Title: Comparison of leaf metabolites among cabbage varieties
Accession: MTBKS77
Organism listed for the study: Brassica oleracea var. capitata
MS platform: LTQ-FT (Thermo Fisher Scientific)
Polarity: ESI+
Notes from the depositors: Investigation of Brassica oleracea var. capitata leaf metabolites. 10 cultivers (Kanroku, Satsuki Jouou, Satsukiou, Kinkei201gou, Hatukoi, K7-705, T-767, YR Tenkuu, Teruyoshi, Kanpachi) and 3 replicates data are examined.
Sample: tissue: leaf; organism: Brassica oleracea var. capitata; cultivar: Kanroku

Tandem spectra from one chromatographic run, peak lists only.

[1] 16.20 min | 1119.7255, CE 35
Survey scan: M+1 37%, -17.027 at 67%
871.950 [693], 996.465 [1000]

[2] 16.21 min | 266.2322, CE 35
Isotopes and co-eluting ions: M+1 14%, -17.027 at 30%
138.063 [66], 166.183 [138], 167.118 [177], 174.065 [74], 202.051 [776], 225.085 [113], 237.934 [1000], 248.164 [330], 249.142 [371], 251.065 [203]

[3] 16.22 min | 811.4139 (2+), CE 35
666.568 [101], 680.054 [662], 680.962 [128], 722.988 [104], 736.313 [665], 736.980 [1000], 788.148 [235], 793.563 [102], 1164.549 [219], 1165.586 [165]

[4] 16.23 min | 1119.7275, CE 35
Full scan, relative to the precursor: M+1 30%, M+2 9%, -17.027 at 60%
602.173 [245], 609.554 [254], 668.049 [854], 686.469 [484], 763.224 [313], 894.624 [135], 1091.612 [1000]

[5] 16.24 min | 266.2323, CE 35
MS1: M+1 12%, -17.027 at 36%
138.066 [43], 166.048 [78], 167.108 [124], 174.160 [47], 201.938 [418], 222.923 [96], 237.993 [1000], 248.169 [86], 249.118 [124], 251.133 [177]

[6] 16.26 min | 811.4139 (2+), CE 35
666.484 [88], 680.084 [455], 680.953 [137], 722.917 [120], 736.648 [1000], 737.500 [269], 788.198 [165], 801.673 [70], 1164.588 [137], 1165.569 [123]

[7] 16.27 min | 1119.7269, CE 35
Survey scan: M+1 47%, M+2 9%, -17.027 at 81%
600.431 [624], 730.982 [343], 914.628 [1000], 1090.085 [742], 1101.239 [797]

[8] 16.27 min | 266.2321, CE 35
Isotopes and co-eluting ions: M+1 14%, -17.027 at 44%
166.026 [95], 167.014 [102], 174.117 [87], 202.019 [612], 222.092 [67], 237.988 [1000], 239.068 [67], 248.010 [84], 249.181 [104], 251.068 [166]

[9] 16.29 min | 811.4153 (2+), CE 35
666.130 [128], 679.819 [163], 680.464 [359], 722.698 [116], 736.673 [1000], 737.519 [156], 788.255 [127], 1065.537 [63], 1164.542 [138], 1165.522 [130]

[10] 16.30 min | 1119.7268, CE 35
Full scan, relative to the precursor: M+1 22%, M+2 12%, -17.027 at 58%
685.533 [181], 938.803 [1000], 1057.588 [341]

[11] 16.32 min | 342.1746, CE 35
117.106 [279], 163.101 [839], 274.038 [669], 278.066 [49], 314.215 [83], 324.125 [344], 324.800 [1000]

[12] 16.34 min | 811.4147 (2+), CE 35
666.455 [116], 680.147 [447], 680.971 [114], 722.762 [124], 736.707 [1000], 737.490 [295], 788.250 [155], 794.123 [85], 1164.499 [115], 1165.496 [179]

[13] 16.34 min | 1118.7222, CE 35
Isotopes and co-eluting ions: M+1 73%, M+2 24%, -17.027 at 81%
835.705 [1000]

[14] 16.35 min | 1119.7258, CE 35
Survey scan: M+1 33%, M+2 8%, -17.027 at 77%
619.402 [1000], 943.715 [164], 960.838 [410]

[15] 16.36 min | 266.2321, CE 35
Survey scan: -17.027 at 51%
166.110 [74], 166.982 [76], 173.962 [71], 202.138 [538], 222.004 [60], 223.085 [57], 237.957 [1000], 248.024 [70], 249.083 [100], 251.083 [191]

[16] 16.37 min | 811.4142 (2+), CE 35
666.566 [120], 679.790 [159], 680.471 [441], 723.138 [118], 736.289 [357], 737.014 [1000], 788.216 [149], 793.659 [115], 1164.604 [134], 1165.537 [133]

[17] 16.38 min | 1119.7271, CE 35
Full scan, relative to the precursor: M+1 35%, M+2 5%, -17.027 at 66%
816.706 [595], 877.800 [521], 944.612 [246], 947.560 [679], 987.244 [1000]

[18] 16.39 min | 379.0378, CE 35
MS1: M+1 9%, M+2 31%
309.978 [289], 310.951 [1000]

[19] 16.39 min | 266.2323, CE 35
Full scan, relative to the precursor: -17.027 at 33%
166.149 [151], 174.029 [59], 201.973 [550], 222.012 [76], 237.931 [1000], 238.985 [71], 248.225 [100], 249.044 [57], 250.127 [79], 250.965 [187]

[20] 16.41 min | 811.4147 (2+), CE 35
665.737 [79], 666.469 [102], 680.118 [421], 680.989 [103], 723.009 [81], 736.636 [1000], 737.466 [224], 788.246 [211], 1164.443 [132], 1165.453 [142]

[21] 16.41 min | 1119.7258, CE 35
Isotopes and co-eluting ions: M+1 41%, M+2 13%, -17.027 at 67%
875.864 [111], 921.342 [851], 988.645 [1000], 1030.265 [498], 1091.414 [260], 1101.401 [264]

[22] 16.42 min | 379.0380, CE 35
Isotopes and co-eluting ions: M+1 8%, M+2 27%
310.007 [313], 310.998 [1000]

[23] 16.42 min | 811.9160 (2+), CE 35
666.296 [101], 680.258 [341], 680.987 [202], 723.078 [103], 736.993 [1000], 738.103 [87], 788.580 [176], 1066.627 [72], 1165.530 [154], 1166.545 [65]

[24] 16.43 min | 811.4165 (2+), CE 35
666.247 [135], 680.182 [412], 681.009 [112], 722.331 [69], 723.096 [78], 736.684 [1000], 737.476 [300], 788.254 [165], 1164.575 [123], 1165.545 [139]

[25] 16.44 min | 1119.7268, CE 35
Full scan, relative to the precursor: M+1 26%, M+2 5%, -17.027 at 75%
438.966 [169], 669.994 [309], 795.587 [1000], 876.502 [454], 877.195 [189], 941.544 [138], 1062.564 [616]

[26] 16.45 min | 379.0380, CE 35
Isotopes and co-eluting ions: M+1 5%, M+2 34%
310.033 [337], 310.992 [1000]

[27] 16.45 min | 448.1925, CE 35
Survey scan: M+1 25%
259.177 [1000], 277.210 [94], 284.131 [517], 301.133 [679], 302.184 [103], 319.246 [290], 388.233 [86], 406.179 [518], 430.229 [496], 431.210 [133]

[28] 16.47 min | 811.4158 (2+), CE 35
666.019 [168], 680.122 [722], 681.062 [124], 722.660 [154], 736.372 [602], 737.035 [1000], 788.449 [194], 793.667 [111], 1164.522 [221], 1165.549 [157]

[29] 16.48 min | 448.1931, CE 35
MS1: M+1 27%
259.113 [1000], 277.230 [84], 284.088 [456], 301.169 [734], 302.125 [88], 319.226 [321], 388.212 [82], 406.189 [453], 430.231 [466], 431.180 [126]

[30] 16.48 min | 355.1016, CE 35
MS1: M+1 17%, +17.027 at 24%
163.087 [1000]

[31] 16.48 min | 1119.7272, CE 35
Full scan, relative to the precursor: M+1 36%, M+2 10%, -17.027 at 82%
567.127 [117], 572.933 [374], 680.509 [618], 763.419 [127], 764.117 [281], 765.050 [127], 962.874 [146], 1065.308 [324], 1086.998 [1000], 1102.114 [655]

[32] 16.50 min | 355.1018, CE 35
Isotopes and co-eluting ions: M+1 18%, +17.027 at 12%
145.116 [34], 163.110 [1000]

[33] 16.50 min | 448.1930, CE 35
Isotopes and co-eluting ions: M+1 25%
259.237 [1000], 277.151 [77], 284.097 [528], 301.188 [635], 302.136 [124], 319.094 [307], 388.307 [85], 406.154 [493], 430.211 [511], 431.292 [127]

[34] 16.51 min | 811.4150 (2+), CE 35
666.270 [95], 680.159 [476], 680.869 [126], 723.055 [81], 736.749 [1000], 737.538 [342], 788.470 [242], 793.635 [92], 1165.572 [180], 1222.601 [82]

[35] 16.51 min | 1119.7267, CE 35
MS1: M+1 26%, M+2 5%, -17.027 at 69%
525.168 [972], 554.039 [667], 570.974 [242], 744.902 [537], 747.079 [895], 764.388 [1000], 854.589 [138], 1102.681 [318]

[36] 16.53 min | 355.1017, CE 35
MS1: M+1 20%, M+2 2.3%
145.166 [35], 163.075 [1000]

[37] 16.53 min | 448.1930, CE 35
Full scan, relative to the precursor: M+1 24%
259.123 [1000], 277.180 [106], 284.147 [539], 301.192 [723], 302.203 [88], 319.119 [317], 388.261 [82], 406.185 [505], 430.210 [538], 431.211 [140]

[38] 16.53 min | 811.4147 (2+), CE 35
666.137 [101], 680.163 [460], 681.076 [69], 722.749 [100], 736.641 [1000], 737.445 [220], 788.160 [175], 793.222 [65], 1164.485 [137], 1165.560 [122]

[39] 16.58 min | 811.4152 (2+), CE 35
666.392 [91], 680.120 [528], 681.036 [102], 722.739 [151], 736.698 [1000], 737.465 [272], 788.197 [147], 1164.530 [110], 1165.549 [141], 1222.606 [70]

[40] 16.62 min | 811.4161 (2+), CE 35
665.891 [93], 666.502 [114], 680.092 [621], 680.946 [142], 722.668 [206], 736.311 [722], 737.022 [1000], 788.112 [284], 1164.542 [207], 1165.552 [156]

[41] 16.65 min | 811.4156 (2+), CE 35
666.160 [135], 680.155 [490], 680.931 [157], 722.761 [147], 736.709 [1000], 737.503 [306], 788.251 [145], 1164.501 [117], 1165.628 [156], 1222.626 [79]

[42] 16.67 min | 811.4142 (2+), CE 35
666.165 [183], 680.181 [800], 680.998 [188], 722.922 [172], 736.451 [630], 737.082 [1000], 788.269 [210], 788.975 [115], 1164.466 [153], 1165.548 [230]

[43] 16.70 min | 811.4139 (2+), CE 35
665.838 [108], 680.080 [759], 680.974 [137], 722.684 [224], 736.328 [829], 737.002 [1000], 788.220 [345], 793.139 [109], 1164.544 [244], 1165.558 [183]

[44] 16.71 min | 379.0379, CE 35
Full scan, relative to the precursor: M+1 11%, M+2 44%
309.985 [329], 310.964 [1000]

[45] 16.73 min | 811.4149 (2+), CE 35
666.135 [114], 679.875 [210], 680.498 [332], 722.735 [107], 736.629 [1000], 737.430 [185], 788.107 [169], 1065.401 [65], 1164.529 [140], 1165.491 [97]

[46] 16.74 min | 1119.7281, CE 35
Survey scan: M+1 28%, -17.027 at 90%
454.269 [603], 957.341 [757], 1008.557 [1000]

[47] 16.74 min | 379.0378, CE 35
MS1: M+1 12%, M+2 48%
309.997 [280], 310.970 [1000]

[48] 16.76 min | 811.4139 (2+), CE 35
665.749 [73], 666.526 [110], 680.105 [457], 681.009 [97], 722.644 [105], 736.637 [1000], 737.456 [200], 788.120 [174], 1164.518 [116], 1165.543 [117]

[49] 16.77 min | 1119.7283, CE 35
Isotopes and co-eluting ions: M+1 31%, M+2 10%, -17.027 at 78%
765.061 [159], 768.350 [302], 834.882 [400], 988.192 [521], 1005.221 [676], 1037.291 [585], 1061.075 [613], 1075.548 [712], 1100.918 [1000]

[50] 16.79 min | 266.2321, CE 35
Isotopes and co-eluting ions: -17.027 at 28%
166.035 [126], 166.991 [76], 174.043 [91], 202.050 [565], 203.144 [61], 225.109 [40], 237.967 [1000], 248.076 [174], 249.150 [141], 251.100 [181]

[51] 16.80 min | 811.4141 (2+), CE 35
666.017 [176], 680.122 [557], 681.045 [114], 723.150 [92], 736.580 [1000], 737.423 [253], 788.149 [187], 801.675 [64], 1164.568 [162], 1165.541 [125]

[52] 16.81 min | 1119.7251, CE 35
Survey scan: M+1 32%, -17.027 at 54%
895.605 [307], 1061.605 [1000], 1073.972 [120], 1075.780 [377], 1087.168 [802]

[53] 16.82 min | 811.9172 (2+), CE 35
666.191 [137], 680.218 [496], 680.974 [384], 722.834 [136], 736.756 [1000], 737.449 [855], 788.573 [270], 1164.619 [119], 1165.627 [213], 1166.628 [126]

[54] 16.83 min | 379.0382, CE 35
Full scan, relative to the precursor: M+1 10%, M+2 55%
310.056 [411], 310.937 [1000]

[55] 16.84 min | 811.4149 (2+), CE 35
666.537 [86], 680.107 [469], 680.997 [114], 722.648 [129], 736.621 [1000], 737.450 [208], 788.167 [183], 1065.498 [79], 1164.498 [127], 1165.495 [121]

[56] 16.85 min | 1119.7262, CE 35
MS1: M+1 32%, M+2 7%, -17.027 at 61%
417.879 [511], 509.447 [206], 510.343 [747], 671.558 [1000], 988.807 [213], 1102.730 [635]

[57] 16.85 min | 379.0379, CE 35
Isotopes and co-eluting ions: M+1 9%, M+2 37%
310.046 [401], 311.071 [1000]

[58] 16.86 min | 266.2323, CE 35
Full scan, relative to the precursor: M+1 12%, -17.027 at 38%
166.005 [158], 173.980 [70], 202.061 [514], 207.170 [617], 225.151 [66], 237.942 [1000], 248.108 [724], 249.042 [319], 250.081 [104], 250.979 [434]

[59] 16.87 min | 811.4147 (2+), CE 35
666.191 [120], 680.092 [490], 680.940 [80], 722.641 [121], 736.652 [1000], 737.440 [205], 788.239 [215], 794.100 [68], 1164.533 [146], 1165.529 [138]

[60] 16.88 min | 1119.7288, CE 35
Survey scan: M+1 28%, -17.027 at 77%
736.360 [196], 927.059 [298], 962.466 [1000], 963.773 [726], 1003.105 [265], 1092.523 [339]

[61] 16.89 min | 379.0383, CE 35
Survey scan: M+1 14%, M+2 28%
309.947 [287], 310.952 [1000]

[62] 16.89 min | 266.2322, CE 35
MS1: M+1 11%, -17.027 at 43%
166.125 [108], 167.089 [45], 201.978 [456], 207.176 [1000], 224.881 [66], 238.032 [972], 239.040 [56], 248.090 [502], 250.099 [137], 251.060 [174]

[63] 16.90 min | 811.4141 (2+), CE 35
666.182 [128], 680.260 [573], 681.041 [117], 722.832 [150], 736.710 [1000], 737.464 [365], 788.323 [201], 1164.535 [100], 1165.579 [198], 1222.549 [98]

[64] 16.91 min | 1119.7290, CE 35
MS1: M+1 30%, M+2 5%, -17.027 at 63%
570.076 [309], 821.386 [330], 908.418 [888], 910.413 [305], 1087.106 [1000]

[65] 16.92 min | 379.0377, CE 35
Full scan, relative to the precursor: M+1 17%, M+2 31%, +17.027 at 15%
309.981 [308], 310.928 [1000]

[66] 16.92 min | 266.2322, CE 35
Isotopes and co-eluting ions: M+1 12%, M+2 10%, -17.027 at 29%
166.083 [115], 167.079 [67], 201.979 [476], 207.202 [1000], 222.771 [49], 225.103 [33], 238.053 [897], 248.129 [241], 249.181 [327], 251.170 [129]

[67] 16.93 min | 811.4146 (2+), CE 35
666.540 [95], 679.786 [88], 680.488 [450], 722.761 [101], 736.769 [1000], 737.596 [218], 788.563 [181], 793.633 [103], 1164.631 [127], 1165.580 [164]

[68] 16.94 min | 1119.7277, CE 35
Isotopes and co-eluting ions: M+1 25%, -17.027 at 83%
491.356 [214], 671.979 [137], 910.543 [1000], 1015.812 [199]

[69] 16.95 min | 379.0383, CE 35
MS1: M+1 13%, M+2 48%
310.117 [379], 311.040 [1000]

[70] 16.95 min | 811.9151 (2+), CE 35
666.304 [145], 680.237 [495], 681.038 [267], 722.805 [118], 736.825 [1000], 737.617 [517], 788.326 [164], 789.055 [144], 793.714 [103], 1165.566 [210]

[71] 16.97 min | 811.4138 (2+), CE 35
666.118 [114], 680.107 [445], 680.988 [95], 722.705 [115], 736.650 [1000], 737.441 [236], 788.141 [184], 802.052 [60], 1164.533 [154], 1165.518 [126]

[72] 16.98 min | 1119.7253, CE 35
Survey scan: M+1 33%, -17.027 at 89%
464.745 [413], 909.877 [1000], 1086.925 [460], 1089.685 [949], 1091.557 [517], 1101.777 [184]

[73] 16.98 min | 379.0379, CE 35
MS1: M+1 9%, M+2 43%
310.009 [341], 310.982 [1000]

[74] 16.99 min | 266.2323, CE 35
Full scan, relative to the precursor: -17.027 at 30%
165.980 [33], 202.062 [216], 207.099 [1000], 238.072 [442], 248.091 [44], 251.045 [73]

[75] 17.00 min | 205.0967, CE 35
188.073 [1000]

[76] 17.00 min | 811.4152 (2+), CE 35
666.146 [130], 680.150 [420], 680.938 [134], 722.660 [135], 736.688 [1000], 737.449 [253], 788.204 [190], 793.240 [69], 1164.561 [140], 1165.596 [164]

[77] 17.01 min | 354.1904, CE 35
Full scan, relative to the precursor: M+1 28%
295.105 [1000]

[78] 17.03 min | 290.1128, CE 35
202.245 [130], 214.820 [176], 227.114 [151], 239.193 [191], 243.222 [1000], 243.974 [319], 247.235 [157], 249.107 [278], 262.017 [183], 272.054 [523]

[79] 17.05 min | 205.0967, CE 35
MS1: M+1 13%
188.071 [1000]

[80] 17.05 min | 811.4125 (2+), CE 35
666.100 [125], 679.767 [185], 680.507 [421], 722.682 [95], 736.649 [1000], 737.434 [234], 788.222 [195], 788.997 [73], 1164.543 [137], 1165.501 [123]

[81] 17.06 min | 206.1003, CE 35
188.344 [82], 189.116 [1000]

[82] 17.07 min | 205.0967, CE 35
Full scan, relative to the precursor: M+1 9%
188.121 [1000]

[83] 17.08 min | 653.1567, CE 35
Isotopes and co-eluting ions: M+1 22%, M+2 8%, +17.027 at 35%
368.754 [43], 409.275 [116], 413.299 [156], 489.267 [45], 490.366 [81], 572.691 [236], 607.313 [1000], 621.458 [72], 634.744 [56], 635.780 [44]

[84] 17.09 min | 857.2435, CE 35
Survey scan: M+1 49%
368.809 [204], 572.721 [1000], 652.748 [189]

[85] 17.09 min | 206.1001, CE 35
188.269 [55], 189.108 [1000]

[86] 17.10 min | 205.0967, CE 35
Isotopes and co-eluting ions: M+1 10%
188.099 [1000]

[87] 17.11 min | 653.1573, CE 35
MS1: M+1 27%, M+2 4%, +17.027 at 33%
296.308 [82], 343.918 [101], 368.972 [297], 417.779 [184], 487.065 [99], 490.346 [361], 572.860 [739], 607.291 [1000], 625.332 [175], 630.232 [85]

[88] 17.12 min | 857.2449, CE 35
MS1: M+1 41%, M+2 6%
351.033 [31], 368.930 [220], 572.051 [56], 572.841 [1000], 651.972 [44], 652.798 [191]

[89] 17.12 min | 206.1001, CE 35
188.204 [51], 189.072 [1000]

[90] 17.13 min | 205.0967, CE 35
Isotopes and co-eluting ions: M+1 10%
188.081 [1000]

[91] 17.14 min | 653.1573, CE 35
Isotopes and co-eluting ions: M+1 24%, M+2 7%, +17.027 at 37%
431.043 [55], 441.070 [183], 449.399 [57], 519.321 [71], 540.254 [55], 572.718 [342], 607.293 [1000], 621.674 [123], 634.380 [135], 636.275 [173]

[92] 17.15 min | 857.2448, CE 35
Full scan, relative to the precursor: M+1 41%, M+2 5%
369.037 [230], 572.235 [192], 572.904 [1000], 652.639 [211]

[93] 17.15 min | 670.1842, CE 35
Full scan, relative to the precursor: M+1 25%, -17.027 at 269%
295.087 [377], 298.944 [616], 339.107 [232], 346.358 [1000], 411.267 [377], 425.663 [306], 426.507 [291], 477.188 [614], 555.106 [302], 624.403 [341]

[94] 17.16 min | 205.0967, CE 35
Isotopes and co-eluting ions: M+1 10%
188.091 [1000]

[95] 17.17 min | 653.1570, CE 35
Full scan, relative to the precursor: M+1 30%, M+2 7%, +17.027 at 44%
349.090 [88], 368.936 [217], 440.285 [92], 489.169 [141], 559.697 [127], 572.412 [394], 573.205 [220], 607.375 [1000], 626.322 [187], 635.160 [177]

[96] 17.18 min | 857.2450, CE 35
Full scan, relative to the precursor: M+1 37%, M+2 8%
334.101 [49], 351.188 [53], 367.879 [43], 368.910 [341], 410.075 [31], 572.310 [366], 572.912 [1000], 651.601 [41], 652.737 [288]

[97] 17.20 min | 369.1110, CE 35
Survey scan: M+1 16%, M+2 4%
130.094 [42], 207.047 [1000]

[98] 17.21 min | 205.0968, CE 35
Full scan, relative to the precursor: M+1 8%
188.042 [1000]

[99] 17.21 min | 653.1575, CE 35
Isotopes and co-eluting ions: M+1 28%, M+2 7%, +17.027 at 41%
432.080 [169], 440.122 [173], 446.089 [102], 572.735 [377], 604.415 [131], 607.408 [1000], 621.051 [120], 625.068 [94], 636.524 [130], 644.275 [243]

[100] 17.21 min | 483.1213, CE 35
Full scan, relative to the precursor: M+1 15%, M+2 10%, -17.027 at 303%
198.097 [238], 206.993 [193], 321.133 [218], 369.021 [215], 403.371 [225], 421.869 [292], 436.105 [209], 438.535 [443], 442.170 [182], 465.194 [1000]

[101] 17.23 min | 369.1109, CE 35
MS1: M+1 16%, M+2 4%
207.087 [1000]

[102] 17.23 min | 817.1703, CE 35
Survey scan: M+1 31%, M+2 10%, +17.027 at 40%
276.185 [306], 593.618 [185], 686.745 [884], 695.399 [166], 729.674 [188], 743.202 [1000], 744.067 [221], 786.535 [313], 794.914 [402], 800.190 [277]

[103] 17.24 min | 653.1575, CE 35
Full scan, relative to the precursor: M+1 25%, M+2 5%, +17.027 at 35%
381.195 [156], 393.297 [101], 425.191 [77], 432.357 [86], 546.936 [56], 591.093 [72], 607.335 [1000], 625.308 [256], 634.534 [241], 635.283 [59]

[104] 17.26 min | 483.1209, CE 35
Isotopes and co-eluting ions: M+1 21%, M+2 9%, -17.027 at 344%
277.894 [43], 303.347 [50], 320.158 [348], 330.726 [155], 397.226 [68], 400.925 [96], 450.879 [189], 465.233 [1000], 466.124 [79], 474.875 [163]

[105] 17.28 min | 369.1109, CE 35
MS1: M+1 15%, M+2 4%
130.095 [47], 207.098 [1000]

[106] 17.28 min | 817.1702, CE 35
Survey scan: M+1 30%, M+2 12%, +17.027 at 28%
456.386 [818], 593.215 [368], 686.950 [574], 729.668 [344], 735.457 [737], 740.894 [433], 743.222 [782], 773.996 [463], 794.893 [1000], 809.054 [327]

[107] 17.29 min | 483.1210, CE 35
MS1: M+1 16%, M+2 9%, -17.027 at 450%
222.192 [89], 283.332 [60], 320.387 [188], 321.142 [159], 323.162 [117], 325.182 [95], 375.282 [86], 421.447 [75], 465.282 [1000], 466.142 [156]

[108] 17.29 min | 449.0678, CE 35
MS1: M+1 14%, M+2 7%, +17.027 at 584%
172.795 [110], 194.874 [167], 207.161 [1000], 260.189 [60], 285.297 [63], 302.250 [113], 369.039 [911], 405.430 [82], 413.662 [111], 431.355 [514]

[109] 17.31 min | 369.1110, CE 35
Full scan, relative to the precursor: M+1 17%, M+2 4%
207.059 [1000]

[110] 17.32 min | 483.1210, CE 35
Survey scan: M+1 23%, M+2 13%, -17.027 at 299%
206.075 [76], 287.063 [131], 319.988 [111], 321.251 [132], 385.311 [76], 424.280 [91], 441.785 [106], 447.493 [123], 465.320 [1000], 466.071 [186]

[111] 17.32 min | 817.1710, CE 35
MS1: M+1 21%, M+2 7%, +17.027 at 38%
685.969 [419], 687.269 [542], 695.489 [230], 721.557 [298], 729.393 [234], 736.875 [197], 742.451 [324], 743.362 [1000], 795.085 [334], 800.325 [352]

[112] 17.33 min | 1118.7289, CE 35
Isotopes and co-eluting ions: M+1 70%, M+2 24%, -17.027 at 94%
925.861 [1000]

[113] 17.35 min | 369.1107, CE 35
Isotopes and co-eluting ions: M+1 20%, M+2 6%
207.073 [1000]

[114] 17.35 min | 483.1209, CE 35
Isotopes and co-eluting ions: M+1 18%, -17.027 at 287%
321.175 [171], 362.139 [41], 368.951 [78], 379.304 [54], 402.990 [43], 423.788 [43], 435.431 [122], 436.971 [65], 465.303 [1000], 474.315 [39]

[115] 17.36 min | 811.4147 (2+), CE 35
666.523 [129], 679.782 [187], 680.468 [433], 722.726 [110], 736.297 [274], 736.970 [1000], 788.246 [214], 793.282 [80], 1164.505 [119], 1165.528 [182]

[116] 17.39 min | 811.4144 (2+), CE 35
666.196 [127], 680.349 [528], 722.758 [150], 736.694 [1000], 737.471 [290], 788.600 [204], 794.023 [77], 1066.526 [78], 1164.623 [114], 1165.611 [153]

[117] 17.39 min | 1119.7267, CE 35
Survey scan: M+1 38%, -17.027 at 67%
395.294 [858], 724.817 [933], 781.349 [1000]

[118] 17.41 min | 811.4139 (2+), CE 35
665.826 [91], 666.533 [142], 680.128 [666], 681.011 [160], 722.692 [213], 736.307 [763], 737.032 [1000], 788.058 [236], 1164.569 [184], 1165.569 [187]
